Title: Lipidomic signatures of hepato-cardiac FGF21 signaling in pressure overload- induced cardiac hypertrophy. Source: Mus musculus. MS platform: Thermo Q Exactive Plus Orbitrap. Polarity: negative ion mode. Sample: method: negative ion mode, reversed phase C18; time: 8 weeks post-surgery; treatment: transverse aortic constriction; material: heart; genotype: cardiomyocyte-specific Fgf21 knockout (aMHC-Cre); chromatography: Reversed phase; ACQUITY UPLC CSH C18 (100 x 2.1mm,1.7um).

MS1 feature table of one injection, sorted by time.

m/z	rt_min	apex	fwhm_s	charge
159.8837	0.13	2.6e5	7	-
218.8772	0.22	1.4e5	8	-
210.8479	0.22	7.6e4	16	-
189.8879	0.33	2.5e5	4	-
176.8582	0.35	7.2e4	8	-
218.8772	0.36	1.3e5	7	-
183.9161	0.38	1.5e5	14	-
158.0810	0.40	2.4e5	10	1
161.8844	0.46	3.6e5	9	-
218.8772	0.46	1.6e5	7	-
190.8582	0.51	3.8e5	3	-
195.8542	0.51	1.0e5	7	-
219.8322	0.51	7.1e4	3	-
218.8242	0.53	3.6e5	7	-
210.8455	0.53	3.3e5	7	-
208.9840	0.54	4.2e5	9	-
154.9461	0.54	3.7e5	4	-
243.9528	0.54	2.8e5	9	-
232.9242	0.54	2.1e5	4	-
151.8884	0.54	1.6e5	6	-
266.9901	0.54	8.2e4	8	-
206.9416	0.57	3.8e5	6	-
203.9401	0.57	3.5e5	6	-
200.9391	0.57	3.4e5	6	-
156.9798	0.57	2.3e5	8	-
515.0171	0.57	1.2e5	8	-
243.0773	0.57	7.5e4	9	-
230.9312	0.57	7.4e4	10	-
171.0651	0.60	4.3e5	6	-
219.8779	0.60	4.1e5	10	-
187.0965	0.60	3.3e5	9	-
240.8248	0.60	3.2e5	6	-
160.8850	0.60	3.2e5	8	-
157.8840	0.60	2.7e5	23	-
218.8772	0.60	2.7e5	15	-
221.8781	0.60	2.3e5	36	-
226.9654	0.60	2.1e5	6	-
228.8533	0.60	1.9e5	11	-
202.9816	0.60	1.7e5	6	-
248.0797	0.60	1.3e5	6	-
173.0807	0.60	1.3e5	8	-
186.9864	0.60	9.7e4	6	-
243.9057	0.64	4.0e5	12	-
159.9780	0.64	3.9e5	12	1
216.8531	0.64	3.8e5	30	-
224.8796	0.64	2.6e5	26	-
184.8629	0.64	2.4e5	13	-
160.9342	0.64	1.7e5	9	-
173.0294	0.64	8.4e4	6	-
201.1123	0.64	7.5e4	7	-
289.9494	0.66	2.9e5	6	1
200.8504	0.66	2.4e5	24	-
307.9074	0.66	1.5e5	13	-
306.9095	0.66	6.9e4	8	-
306.9396	0.70	1.3e5	9	1
243.1599	0.70	7.2e4	4	-
197.8556	0.71	1.2e5	32	-
324.8976	0.71	1.1e5	10	-
341.8878	0.71	1.1e5	10	-
167.1065	0.71	1.1e5	6	-
241.1806	0.71	9.3e4	5	-
193.0860	0.71	6.2e4	7	-
301.8662	0.72	8.0e4	20	-
223.1333	0.72	7.8e4	5	-
173.1171	0.72	6.6e4	3	-
471.0557	0.74	4.0e5	3	-
465.0571	0.74	2.6e5	3	-
407.1564	0.74	2.4e5	3	-
267.1966	0.74	1.5e5	3	-
259.9009	0.74	1.4e5	21	-
311.2230	0.74	1.1e5	4	-
298.8671	0.74	1.0e5	15	-
211.1332	0.74	7.9e4	4	-
248.8256	0.76	3.6e5	43	-
330.8574	0.76	3.5e5	22	1
639.1533	0.76	2.7e5	3	-
192.9579	0.76	1.7e5	13	-
209.9482	0.76	1.5e5	13	-
297.1463	0.76	1.2e5	6	-
256.9062	0.76	9.1e4	8	-
302.8652	0.76	8.9e4	16	-
249.8258	0.76	6.6e4	14	-
242.8283	0.76	6.2e4	6	-
325.1806	0.78	1.5e5	9	-
247.8237	0.78	1.2e5	20	-
304.8659	0.78	1.2e5	26	-
152.9956	0.78	8.1e4	7	-
208.8483	0.78	8.0e4	12	-
666.0603	0.79	2.9e5	4	1
313.2388	0.79	1.5e5	5	-
176.8583	0.79	1.5e5	9	-
170.8320	0.79	8.7e4	14	-
245.8241	0.81	3.8e5	22	-
279.1636	0.81	1.4e5	6	-
309.1747	0.81	1.3e5	4	-
197.8513	0.81	9.9e4	16	-
314.8691	0.81	7.1e4	14	-
219.8779	0.82	2.4e5	62	-
335.8565	0.82	2.2e5	23	-
217.8775	0.82	2.0e5	7	-
